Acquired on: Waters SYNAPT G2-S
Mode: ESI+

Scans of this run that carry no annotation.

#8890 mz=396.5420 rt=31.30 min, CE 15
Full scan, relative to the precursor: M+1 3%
strong (>30%): 72.1020 82.9687 134.0955 136.0623 160.0123 172.9791 183.1248 184.0969 214.1584 225.0876 238.0363 255.3094 266.8188 322.8296 355.0618 359.7482 369.8633 372.2997

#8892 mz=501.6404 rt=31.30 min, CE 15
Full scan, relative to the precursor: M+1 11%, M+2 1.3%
strong (>30%): 136.0617 220.9766 359.2026
medium (5-30%): 114.0363 123.1178 176.9976 218.9600 220.9131 220.9222 240.2666 286.9261 300.8833 324.1199 331.2476 354.0281 396.8957 453.3102 461.0815

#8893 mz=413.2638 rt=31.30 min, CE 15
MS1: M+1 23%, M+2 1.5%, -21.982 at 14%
strong (>30%): 158.0975 254.0456 315.0706 370.9305 386.9684 413.2646
medium (5-30%): 129.0676 131.0884 161.1319 166.0930 173.0932 191.1069 215.0229 216.0271 219.1358 229.1630 321.2109 322.7272

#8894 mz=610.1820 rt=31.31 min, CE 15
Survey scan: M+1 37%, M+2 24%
strong (>30%): 221.0847 266.9979 281.0514 355.0685
medium (5-30%): 65.0375 73.0466 147.0659 267.9946 269.0005 282.0508 283.2655 326.9662 355.0790 356.0731 357.0627 400.9847 514.3713 576.5834

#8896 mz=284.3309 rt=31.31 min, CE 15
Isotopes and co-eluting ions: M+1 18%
strong (>30%): 284.3297
weak (<5%): 146.9523 152.0636 176.1106 178.0779 184.8981 191.1841 196.9776 207.9922 215.1417 222.1161 223.0580 229.0281 241.0977 248.2473 252.0530 252.9664 255.0633

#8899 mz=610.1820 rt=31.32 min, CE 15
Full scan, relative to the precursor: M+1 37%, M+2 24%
strong (>30%): 221.0822 267.0012 267.9973 281.0504 283.2618 355.0630 355.0713 357.0648
medium (5-30%): 73.0466 261.1239 261.1303 265.0218 266.9944 282.0501 283.0494 356.0630 400.9850 513.3688

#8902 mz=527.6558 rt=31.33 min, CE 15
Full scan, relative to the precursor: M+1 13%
strong (>30%): 80.9536 114.0376 136.0609 232.0790 236.9719 298.9309 396.9023 449.8054 450.0822 461.9221 495.9394 513.9473
medium (5-30%): 136.0645 144.0433 305.1344 339.0502 355.2265 485.2632

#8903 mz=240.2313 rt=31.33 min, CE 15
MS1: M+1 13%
strong (>30%): 113.0608 120.9932 131.0836 138.9876 156.0695 178.9633 191.0026 197.1392 198.9452 208.0537 228.9956

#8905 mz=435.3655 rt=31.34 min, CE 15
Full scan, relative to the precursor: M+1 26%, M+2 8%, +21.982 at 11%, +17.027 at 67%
strong (>30%): 99.0066 105.0712 113.1332 144.8653 174.0767 218.9064 225.2094 227.2020 307.2111 353.2203 372.2688 375.1728 377.3050 413.4987 420.9694
medium (5-30%): 390.3639 392.6624 403.9789

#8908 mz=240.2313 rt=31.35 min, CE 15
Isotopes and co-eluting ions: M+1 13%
strong (>30%): 67.0526 139.1129 240.2314
medium (5-30%): 119.0887 123.1137 125.0969 158.1055 161.0843 165.0706 182.1137 184.0387 184.1148 185.1345 192.9840 199.9552 201.1695 209.0622

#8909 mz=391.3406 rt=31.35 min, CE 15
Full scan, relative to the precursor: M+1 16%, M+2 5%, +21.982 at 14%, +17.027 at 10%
strong (>30%): 149.0234
medium (5-30%): 65.0384 94.0352 121.0277 123.0784 168.9722 211.9920 221.1379 242.1014 284.1669 341.1178
weak (<5%): 91.0542 136.0872 193.1188 227.2010 314.9468 350.3395 361.0162

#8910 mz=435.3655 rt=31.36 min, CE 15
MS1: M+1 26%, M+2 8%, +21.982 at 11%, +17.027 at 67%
strong (>30%): 107.0491 119.0334 133.0875 135.0267 141.1125 145.1023 149.0195 200.1617 215.0254 251.2348 311.2975 331.3661 361.2836 371.2968 405.1395 410.9305 417.3178 418.4480

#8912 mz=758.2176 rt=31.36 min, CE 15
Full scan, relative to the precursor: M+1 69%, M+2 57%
strong (>30%): 221.0830 281.0506 282.0508 341.0166
medium (5-30%): 147.0655 207.0325 267.0010 283.0478 326.9639 327.9653 342.0147 343.0154 355.0674 356.0687 415.0366 503.0988 503.1092 758.2157

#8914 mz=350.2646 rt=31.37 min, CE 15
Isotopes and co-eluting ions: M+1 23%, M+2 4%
strong (>30%): 115.0916 165.1272 189.1317 214.2536 215.1478 232.1129 240.8820 304.2645 305.2622 350.2650
medium (5-30%): 121.0977 158.0113 210.8806 226.0930 235.1166 256.0792 308.1628 328.3859

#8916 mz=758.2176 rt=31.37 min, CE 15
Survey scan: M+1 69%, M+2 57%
strong (>30%): 221.0827 281.0496 282.0530 341.0165 758.2196
medium (5-30%): 147.0665 207.0316 266.9989 283.0465 326.9636 327.9673 342.0178 355.0687 356.0698 415.0297 429.0894 430.0896 503.1050

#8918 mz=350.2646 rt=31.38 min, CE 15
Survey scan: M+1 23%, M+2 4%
strong (>30%): 136.0895 170.1053 190.0856 282.2737 294.2126 299.1798 304.2607 306.1586 332.2242 333.2278
medium (5-30%): 91.0548 121.0279 130.0202 131.0825 203.1429 219.1397 256.9104 321.1698

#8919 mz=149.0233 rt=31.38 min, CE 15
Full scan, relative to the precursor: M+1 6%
strong (>30%): 84.9572

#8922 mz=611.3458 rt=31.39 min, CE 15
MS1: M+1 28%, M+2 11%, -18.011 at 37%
strong (>30%): 261.1266 513.3689 514.3723
medium (5-30%): 73.0474 132.0479 142.0868 149.0438 184.0965 221.0838 266.9972 267.9964 281.0495 283.2623 355.0633 355.0707 356.0683 357.0629 515.3762

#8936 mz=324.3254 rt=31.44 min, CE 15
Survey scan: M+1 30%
strong (>30%): 324.3243
medium (5-30%): 131.0840 158.0945
weak (<5%): 107.0525 137.1326 153.0716 156.9828 159.1183 163.0844 191.1417 208.8852 218.0779 224.1644 225.1818 238.0799 249.2538 295.1601 308.1081

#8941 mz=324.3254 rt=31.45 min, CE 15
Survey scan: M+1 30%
strong (>30%): 324.3253
weak (<5%): 95.0829 97.1020 109.0991 151.0713 183.0705 191.1749 195.1179 222.1962 237.0800 249.2522 256.9937 265.1151 268.8390 272.2509 282.2274 296.2012 309.2907

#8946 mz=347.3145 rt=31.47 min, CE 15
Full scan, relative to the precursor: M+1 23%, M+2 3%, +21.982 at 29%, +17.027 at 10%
strong (>30%): 109.1037 123.9798 169.1033 199.0723 209.8712 228.1808 252.9867 253.9857 254.2440 267.2059 283.0453 283.9871 291.2294 303.2479 327.9827 328.1021 331.2092 333.1948

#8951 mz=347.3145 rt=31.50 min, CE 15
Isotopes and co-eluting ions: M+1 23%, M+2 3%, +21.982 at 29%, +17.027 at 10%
strong (>30%): 95.0852 97.0662 149.0227 159.1183 175.1459 179.0855 183.9687 220.9145 242.0809 248.1368 256.0156 258.0527 269.9911 306.2326 315.8026
medium (5-30%): 121.0748 161.1323 163.1443

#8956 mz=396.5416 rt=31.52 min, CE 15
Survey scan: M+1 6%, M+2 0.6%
strong (>30%): 72.9396 88.9516 91.0521 119.0352 119.0851 131.0870 136.0648 147.0797 171.1185 289.2626 291.8294 296.2289 300.8878 323.2501 324.2336 338.2945 367.2229 378.8949

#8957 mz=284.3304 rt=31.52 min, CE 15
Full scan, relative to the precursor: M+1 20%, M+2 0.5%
strong (>30%): 284.3293
weak (<5%): 91.0537 93.0690 123.0801 136.0304 144.9795 173.0969 177.1111 184.0624 191.1084 220.0966 225.1266 227.0490 242.0672 243.9206 257.1426 267.2044 268.0939

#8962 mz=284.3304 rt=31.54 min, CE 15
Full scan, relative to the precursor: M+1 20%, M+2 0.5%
strong (>30%): 284.3298
weak (<5%): 81.0682 93.0673 120.0887 148.9127 164.8754 179.1825 194.9955 211.1109 220.9176 222.8906 224.0306 225.1645 227.1806 238.1626 239.0531 253.0741 268.0883

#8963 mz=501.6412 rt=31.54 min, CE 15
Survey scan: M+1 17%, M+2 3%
strong (>30%): 109.1035 136.0627 137.0702 190.0763 218.9635 255.1663 265.2475 296.3314 296.9875 300.8855 305.0227 312.0450 327.6768 336.0163 451.9921
medium (5-30%): 124.0787 331.9771 336.0070

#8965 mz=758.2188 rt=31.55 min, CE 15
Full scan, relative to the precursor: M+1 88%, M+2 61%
strong (>30%): 281.0511 341.0177 355.0660
medium (5-30%): 73.0468 147.0643 149.0440 199.8965 207.0302 221.0841 282.0530 283.0459 326.9624 342.0179 343.0131 415.0342 429.0847 503.1066 758.2198

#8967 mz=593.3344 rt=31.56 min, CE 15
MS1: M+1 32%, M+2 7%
strong (>30%): 192.0414 264.0623 341.0922
medium (5-30%): 114.0373 124.0758 166.0854 167.0898 193.0469 210.0545 243.1167 265.0661 309.2749 309.2828 323.0816 342.0925 342.1017 343.0966
weak (<5%): 222.0496

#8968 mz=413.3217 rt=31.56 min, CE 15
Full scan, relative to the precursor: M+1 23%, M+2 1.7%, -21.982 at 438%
strong (>30%): 413.3164 413.3270
medium (5-30%): 119.0879 133.0850 154.0725 189.0876 189.1676 215.0291 241.0313 252.1554 284.9890 326.9636 326.9748 327.9556 328.0796 356.2383 371.1409 374.2302

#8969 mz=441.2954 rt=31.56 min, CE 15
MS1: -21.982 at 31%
strong (>30%): 441.2967
medium (5-30%): 58.0669 73.0467 107.0872 182.9740 201.1136 214.0463 218.1220 233.1299 240.2617 240.2688 241.2714 308.2969 315.1591 322.3114 360.2563 409.2935 422.4758

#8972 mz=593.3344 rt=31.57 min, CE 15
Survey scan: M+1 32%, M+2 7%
strong (>30%): 192.0417 264.0621 341.0913
medium (5-30%): 114.0378 166.0845 193.0469 210.0523 222.0530 243.1170 265.0627 309.2799 323.0822 342.0902 342.0991 343.0854 343.0945
weak (<5%): 149.0749 310.2836

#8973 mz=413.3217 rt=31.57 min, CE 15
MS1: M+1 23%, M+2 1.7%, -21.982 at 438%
strong (>30%): 413.3200
medium (5-30%): 107.0883 129.0898 147.0692 156.0467 209.0968 244.2279 310.7992 326.9638 360.8317 396.3325
weak (<5%): 131.0501 178.0608 265.0401 304.3733 309.2618 311.2794 335.1068

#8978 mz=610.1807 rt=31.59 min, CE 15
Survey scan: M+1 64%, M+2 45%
strong (>30%): 221.0858 266.9966 281.0500 355.0635 355.0729 356.0693 513.3657
medium (5-30%): 159.0597 184.0972 261.1208 268.0009 283.2611 299.0595 326.9668 341.0173 341.0946 357.0639 400.9857

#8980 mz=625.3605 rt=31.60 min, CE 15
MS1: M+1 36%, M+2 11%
strong (>30%): 261.1255 513.3708 514.3726
medium (5-30%): 99.0546 184.0954 515.3672 515.3772
weak (<5%): 114.0636 159.0597 166.0761 243.1156 262.1343 263.1159 373.1207 445.0054 516.3678 593.3708 625.3634

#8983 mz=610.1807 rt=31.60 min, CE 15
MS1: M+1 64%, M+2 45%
strong (>30%): 192.0430 266.9973 355.0678
medium (5-30%): 73.0470 147.0653 221.0847 261.1269 264.0652 267.0042 281.0445 281.0531 341.0952 356.0736 357.0688 400.9756 513.3739 514.3701 610.1803

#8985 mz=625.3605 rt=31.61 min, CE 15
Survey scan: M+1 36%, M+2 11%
strong (>30%): 261.1268 513.3653 513.3746 514.3707
medium (5-30%): 99.0582 142.0860 243.1158 261.1203 262.1268 281.0540 515.3632 515.3763 625.3596
weak (<5%): 88.0221 159.0600 407.7918 445.1623 553.1996

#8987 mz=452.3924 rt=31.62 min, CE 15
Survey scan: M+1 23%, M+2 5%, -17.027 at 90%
strong (>30%): 86.0183 89.0581 103.0683 172.0647 177.1109 179.9531 189.1216 237.2831 245.1239 251.9701 269.2903 328.0871 356.9326 363.4485 421.8514 424.4620 436.8786 449.8179

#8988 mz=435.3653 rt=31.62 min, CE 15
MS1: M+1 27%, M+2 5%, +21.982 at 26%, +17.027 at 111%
strong (>30%): 91.0534 107.0697 133.0858 136.0495 147.1178 151.0219 193.0979 221.1516 244.7782 276.0776 339.0948 352.7782 377.2584 401.2057 403.1947 407.3148 420.4218 421.3483

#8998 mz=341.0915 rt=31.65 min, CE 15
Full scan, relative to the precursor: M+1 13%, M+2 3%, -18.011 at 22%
strong (>30%): 62.0685 68.0730 89.0766 98.9862 114.0377 141.0658 144.0329 164.8663 165.0302 166.0887 189.9349 192.0373 192.0435 240.2298 240.2372 296.1689 313.8253 319.1390

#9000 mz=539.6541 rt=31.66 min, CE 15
strong (>30%): 136.0627
medium (5-30%): 83.0851 93.0689 114.0390 114.9194 145.1022 159.0650 220.9161 220.9234 282.8731 300.8872 312.0487 376.9474 376.9589 451.9919 472.0072 480.9564 535.3611

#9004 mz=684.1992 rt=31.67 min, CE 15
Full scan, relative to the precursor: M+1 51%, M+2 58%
strong (>30%): 207.0318 221.0851 266.9964 324.9836 341.0161 342.0175 355.0678 400.9819 429.0798 429.0879 430.0904
medium (5-30%): 73.0469 309.2791 356.0725 359.0254 430.0801 431.0874 684.1948

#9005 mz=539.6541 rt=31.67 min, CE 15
strong (>30%): 136.0604 136.0640 300.8840 463.0281
medium (5-30%): 91.0551 119.0878 220.9229 244.1187 286.0234 298.9345 316.9437 334.3707 376.9509 390.0747 400.9250 451.9911 531.9492 531.9611

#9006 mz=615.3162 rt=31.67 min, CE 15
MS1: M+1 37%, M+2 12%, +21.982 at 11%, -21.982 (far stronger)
strong (>30%): 423.3011 615.3173
medium (5-30%): 424.3012 505.3391
weak (<5%): 89.0607 206.0277 284.1078 307.3144 312.0514 325.2773 334.1492 362.2268 381.0246 433.2797 490.1850 535.3611 564.5865 568.4880

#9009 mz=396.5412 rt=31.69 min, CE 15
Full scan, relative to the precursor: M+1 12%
strong (>30%): 97.0190 113.1517 136.0627 164.0208 176.8610 217.0013 235.8732 242.9164 272.7687 293.0679 300.8829 312.7031 317.0569 359.1777 374.9976 376.7489 377.7119 387.1491

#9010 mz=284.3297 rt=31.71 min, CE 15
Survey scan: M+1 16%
strong (>30%): 284.3296
weak (<5%): 109.0677 111.0012 125.0602 140.9179 143.0770 145.0996 159.0143 161.1327 165.0664 167.0829 223.0275 223.1029 236.2150 240.2342 253.0706 265.1933 268.0840

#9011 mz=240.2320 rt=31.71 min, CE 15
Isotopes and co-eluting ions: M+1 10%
strong (>30%): 83.0846 100.1109 108.0819 124.0750 124.8851 128.0614 136.0750 138.9860 146.0864 166.0814 171.0882 178.0723 183.0261 193.0173 193.2150 193.9814 210.1332 240.2295

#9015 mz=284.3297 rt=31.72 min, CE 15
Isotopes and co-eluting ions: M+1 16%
strong (>30%): 284.3297
weak (<5%): 94.0730 105.0703 128.0569 145.0942 145.1050 155.0881 166.0756 173.1337 183.9084 193.0985 194.9769 199.0754 226.2278 240.2278 241.2348 265.2039 273.1174

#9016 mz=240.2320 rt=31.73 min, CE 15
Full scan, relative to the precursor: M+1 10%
strong (>30%): 93.0707 107.0701 109.1048 119.0840 178.0779 195.0536 199.1525 213.0372 226.0377
medium (5-30%): 86.9918 110.0944 110.1102 112.0754 116.0615 124.0738 131.0865 169.1004 212.8745

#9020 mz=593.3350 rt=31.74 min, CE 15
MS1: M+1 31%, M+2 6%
strong (>30%): 192.0420 264.0629 341.0925
medium (5-30%): 114.0368 124.0775 210.0529 222.0507 309.2766 323.0798 342.0924 342.0990
weak (<5%): 72.0440 98.9847 165.0306 222.0551 243.1140 265.0657 413.9581

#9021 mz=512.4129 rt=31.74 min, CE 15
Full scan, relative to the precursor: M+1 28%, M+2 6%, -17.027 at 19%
strong (>30%): 240.2655 422.4679
medium (5-30%): 89.0599 91.0540 136.0582 136.0616 218.9613 226.2490 232.0815 240.2712 268.2978 300.8824 312.0456 423.4727 430.1095 495.3924 496.3896
weak (<5%): 404.7846

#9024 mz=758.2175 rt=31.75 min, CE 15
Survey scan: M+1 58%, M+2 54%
strong (>30%): 281.0497 341.0168
medium (5-30%): 73.0470 147.0654 147.0695 207.0329 221.0838 282.0507 283.0502 342.0150 355.0691 415.0372 429.0858 430.0804 503.1050 505.1033 758.2084 758.2238

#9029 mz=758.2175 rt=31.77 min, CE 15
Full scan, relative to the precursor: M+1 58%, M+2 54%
strong (>30%): 281.0501 341.0157
medium (5-30%): 73.0467 207.0338 221.0826 222.0849 266.9980 282.0491 299.0612 326.9645 342.0110 342.0211 355.0639 355.0700 415.0362 416.0318 429.0824 503.1024

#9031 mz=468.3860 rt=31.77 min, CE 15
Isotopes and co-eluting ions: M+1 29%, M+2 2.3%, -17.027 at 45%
strong (>30%): 82.0116 89.0607 118.9049 133.0872 133.1269 155.0389 172.1207 212.9131 274.9023 356.2182 364.2471 366.9632 389.3043 402.8023 426.1682 431.7856 438.1563 451.3578

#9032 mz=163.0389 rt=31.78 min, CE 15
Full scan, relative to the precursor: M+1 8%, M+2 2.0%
strong (>30%): 65.0379 91.0546 92.0278 109.8968 135.0420 142.0275 143.9573 163.0392

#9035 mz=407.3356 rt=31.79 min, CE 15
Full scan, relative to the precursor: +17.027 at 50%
strong (>30%): 85.0640 93.0701 140.9153 153.0103 172.9796 179.8535 185.0984 202.1113 243.1464 250.1806 258.1071 319.1499 357.9308 375.2907 375.3309 383.3058 388.9918 390.0013

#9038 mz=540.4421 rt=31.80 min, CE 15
strong (>30%): 89.0633 136.0627 254.9759 300.8864 312.0509 316.9420 388.0369 429.7265 531.9562
medium (5-30%): 176.9941 249.1295 313.0520 337.9556 347.0347 358.9423 503.2654 513.9526 536.0584

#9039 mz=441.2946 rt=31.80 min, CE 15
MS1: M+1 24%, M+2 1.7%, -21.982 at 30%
strong (>30%): 441.2931 441.3005
medium (5-30%): 189.0157 240.2650 261.9257 265.2361 267.2401 279.1200 283.0246 311.2291 315.1241 338.3109 340.9850 367.1724 405.3858 422.4697 424.8025 438.3007

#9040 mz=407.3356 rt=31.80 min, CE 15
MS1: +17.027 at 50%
strong (>30%): 93.0693 125.1058 175.0880 219.1088 238.8748 269.8893 301.1972 336.7968 361.1433

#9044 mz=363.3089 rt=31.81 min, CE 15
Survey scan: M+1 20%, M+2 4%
strong (>30%): 83.0849 142.0800 149.0242
medium (5-30%): 107.0854 129.0674 166.1224 189.0569 203.1261 208.1334 209.1297 242.1693 245.1396 267.0615 275.1737 282.8657 295.2661 299.1852 304.2022

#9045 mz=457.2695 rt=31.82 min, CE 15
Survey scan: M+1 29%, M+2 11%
strong (>30%): 366.4077 366.4149
medium (5-30%): 81.0724 83.0597 172.1608 212.2312 212.2400 213.9249 214.2713 217.1204 251.0962 299.2460 309.1736 312.0656 353.2282 358.1910 367.4087 371.0229

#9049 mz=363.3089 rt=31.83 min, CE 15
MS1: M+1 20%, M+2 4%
strong (>30%): 93.0462 117.0694 123.0669 147.1179 149.0228 149.1808 150.0246 154.0671 159.1083 163.0425 177.9941 184.1431 196.0893 240.0061 321.3830 322.2134 348.3314

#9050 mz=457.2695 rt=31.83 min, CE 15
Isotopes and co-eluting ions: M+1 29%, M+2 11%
strong (>30%): 59.0701 212.2405 213.2457 257.2494 293.6900 352.3191 353.2134 366.4083 457.2693
medium (5-30%): 159.0473 159.1176 187.0722 267.2473 336.9492 353.1879 371.0947 399.2127 443.2417

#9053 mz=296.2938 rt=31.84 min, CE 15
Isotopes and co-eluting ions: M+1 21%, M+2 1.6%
strong (>30%): 296.2914
medium (5-30%): 60.9574 92.0043 98.9424 117.8845 153.1240 154.8841 158.1954 170.8898 180.8608 205.0336 222.9435 240.0669 258.2774 262.9011 285.0258 286.2618 288.1543

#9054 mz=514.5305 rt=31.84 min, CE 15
strong (>30%): 136.0619 422.4701 514.5317
medium (5-30%): 132.9169 198.2159 220.9176 236.9733 240.2683 279.9395 318.8918 345.8202 396.8989 405.3420 423.4713 424.4803 451.9958 463.0219 464.7304

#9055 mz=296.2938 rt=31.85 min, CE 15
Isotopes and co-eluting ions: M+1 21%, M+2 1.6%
strong (>30%): 296.2922
medium (5-30%): 67.0534 79.0554 110.0589 142.0814 159.1176 180.8902 191.1127 217.1457 229.1563 246.9679 249.1913 249.9803 265.0187 267.0290 278.0446 286.0452
weak (<5%): 267.0115

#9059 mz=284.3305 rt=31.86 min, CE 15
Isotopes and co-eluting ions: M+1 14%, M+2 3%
strong (>30%): 284.3310
medium (5-30%): 109.1034 120.0822 247.7583
weak (<5%): 67.0562 92.0104 99.0422 108.8435 122.0591 153.1076 153.9426 170.9298 171.8273 190.9149 199.0375 258.2800 264.7324 267.8832

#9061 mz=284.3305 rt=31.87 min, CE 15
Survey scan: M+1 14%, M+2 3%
strong (>30%): 284.3311
medium (5-30%): 117.0716 145.0996 222.9379 252.8377
weak (<5%): 60.0794 184.0372 197.1342 213.0404 241.1115 281.1869

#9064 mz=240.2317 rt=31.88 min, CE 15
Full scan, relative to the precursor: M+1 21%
strong (>30%): 58.8993 68.0481 85.0039 92.1050 105.1049 106.8847 141.0887 145.1318 154.9679 156.8306 177.9141 178.1081 192.9832 201.7760 202.1089 206.1871 213.0595 214.9441

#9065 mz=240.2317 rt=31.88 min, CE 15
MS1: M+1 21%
strong (>30%): 92.0094 107.0855 115.0570 129.1683 134.0972 143.0821 157.1032 168.0654 174.1538 177.0382 185.0596 185.2385 201.0806 216.2165 230.1366 240.2312
medium (5-30%): 132.8817 152.0817

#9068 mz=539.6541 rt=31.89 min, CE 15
strong (>30%): 136.0615 220.9165
medium (5-30%): 56.9582 113.9295 124.0763 255.8473 299.7442 312.0449 375.1135 377.9589 380.1077 396.9083 417.9244 419.7499 451.9990 489.1078 495.9318 497.0601

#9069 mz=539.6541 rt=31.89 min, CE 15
strong (>30%): 114.0391 136.0622 179.9684 218.9666 220.9202 250.0230 288.9467 300.8827 312.0462 330.0549 340.8773 451.9968
medium (5-30%): 150.8676 253.9830 335.9455 395.4409 413.9226 450.4866

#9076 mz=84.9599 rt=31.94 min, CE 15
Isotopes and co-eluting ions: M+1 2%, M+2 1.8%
strong (>30%): 57.9699 60.7212 71.8955 77.5547 79.1199
medium (5-30%): 60.6046 61.6861 64.7629 69.7755 70.5574 71.5503 75.0784 75.2669 81.6181

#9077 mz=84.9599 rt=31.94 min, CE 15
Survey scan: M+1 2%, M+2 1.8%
strong (>30%): 81.5731

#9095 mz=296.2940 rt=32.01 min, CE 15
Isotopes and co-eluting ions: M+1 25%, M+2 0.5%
strong (>30%): 159.1790 201.9348 207.0520 275.1906 296.2921
medium (5-30%): 87.9662 88.0253 89.9296 121.8418 188.9807 196.0206 215.8440 235.0696 243.1605 275.2888 284.9349 286.0429 294.0668

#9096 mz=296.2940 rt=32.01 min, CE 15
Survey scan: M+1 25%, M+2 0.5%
strong (>30%): 296.2948
medium (5-30%): 114.9346 155.0821 165.0711 171.0957 187.8083 192.0018 200.0324 210.0672 212.1672 219.0647 230.8796 237.1115 265.0190 267.0518 272.2978 279.0829 294.1411
